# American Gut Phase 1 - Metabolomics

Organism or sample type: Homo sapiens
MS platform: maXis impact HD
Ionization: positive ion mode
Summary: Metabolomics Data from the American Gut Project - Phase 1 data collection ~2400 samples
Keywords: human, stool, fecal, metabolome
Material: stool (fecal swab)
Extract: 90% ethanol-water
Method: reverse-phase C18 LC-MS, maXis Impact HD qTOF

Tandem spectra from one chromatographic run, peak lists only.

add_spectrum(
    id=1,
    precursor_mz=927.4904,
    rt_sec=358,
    mz=[825.5484, 826.5575, 827.5613, 847.5959, 848.6033, 849.6149, 865.3990, 865.4401, 925.4305, 927.4943],
    rel_int=[15, 32, 24, 19, 12, 12, 11, 10, 42, 100]
)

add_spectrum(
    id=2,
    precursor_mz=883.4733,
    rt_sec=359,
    mz=[387.2265, 523.3162, 701.3469, 763.5163, 782.5228, 803.5745, 804.5881, 879.5187, 881.4707, 883.4696],
    rel_int=[8, 8, 8, 13, 51, 8, 8, 9, 9, 100]
)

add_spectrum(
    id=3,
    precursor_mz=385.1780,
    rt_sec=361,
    mz=[85.0606, 139.0699, 143.0086, 160.0791, 205.1894, 236.1998, 287.0719, 360.2350, 361.2325, 385.1782],
    rel_int=[7, 7, 6, 6, 6, 5, 7, 6, 7, 100]
)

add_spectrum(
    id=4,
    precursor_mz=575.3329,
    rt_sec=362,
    mz=[89.0618, 107.0685, 133.0886, 146.0975, 177.1085, 268.1600, 385.0883, 546.9445, 572.3530, 575.3400],
    rel_int=[24, 16, 16, 14, 22, 12, 11, 11, 14, 100]
)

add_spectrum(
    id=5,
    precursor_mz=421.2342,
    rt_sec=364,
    mz=[99.9876, 155.0883, 173.1324, 221.0686, 297.2341, 378.2176, 388.8163, 419.0905, 419.1824, 421.2352],
    rel_int=[7, 6, 7, 7, 7, 5, 6, 7, 12, 100]
)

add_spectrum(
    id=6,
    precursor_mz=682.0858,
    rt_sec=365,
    mz=[87.0414, 89.0589, 133.0852, 177.1109, 188.1001, 247.2019, 679.4261, 680.0963, 680.4387, 682.0876],
    rel_int=[32, 100, 75, 46, 28, 32, 27, 69, 50, 62]
)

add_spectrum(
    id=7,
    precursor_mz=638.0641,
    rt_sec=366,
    mz=[89.0588, 133.0851, 177.1120, 221.1388, 247.2071, 265.1646, 291.2341, 636.0749, 636.4121, 638.0559],
    rel_int=[73, 100, 62, 29, 30, 32, 28, 46, 49, 58]
)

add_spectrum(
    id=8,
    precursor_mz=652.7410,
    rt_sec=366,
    mz=[85.0992, 89.0597, 121.0623, 133.0845, 177.1112, 227.1990, 232.1360, 650.7462, 651.0820, 652.7344],
    rel_int=[33, 81, 29, 56, 76, 21, 22, 41, 55, 100]
)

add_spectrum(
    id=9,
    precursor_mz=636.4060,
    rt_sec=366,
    mz=[89.0588, 133.0835, 144.0777, 165.0912, 166.0908, 177.1134, 247.2044, 630.3964, 634.7596, 636.4088],
    rel_int=[100, 73, 41, 34, 39, 72, 39, 29, 29, 35]
)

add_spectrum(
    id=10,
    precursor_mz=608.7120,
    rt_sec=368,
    mz=[85.0999, 89.0582, 133.0856, 166.0892, 177.1109, 221.1356, 451.2269, 603.3704, 606.7164, 608.7064],
    rel_int=[28, 100, 97, 36, 67, 37, 27, 30, 35, 83]
)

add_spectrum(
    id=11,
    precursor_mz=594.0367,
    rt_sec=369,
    mz=[85.0996, 89.0585, 133.0853, 177.1122, 188.1046, 210.1189, 221.1381, 407.2008, 592.3411, 594.0298],
    rel_int=[26, 100, 68, 43, 22, 27, 26, 32, 26, 47]
)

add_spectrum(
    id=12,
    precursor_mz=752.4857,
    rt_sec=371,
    mz=[89.0588, 133.0851, 177.1100, 228.2039, 551.3044, 749.4527, 749.9518, 750.4545, 750.9464, 752.4857],
    rel_int=[3, 3, 2, 2, 3, 9, 11, 5, 2, 100]
)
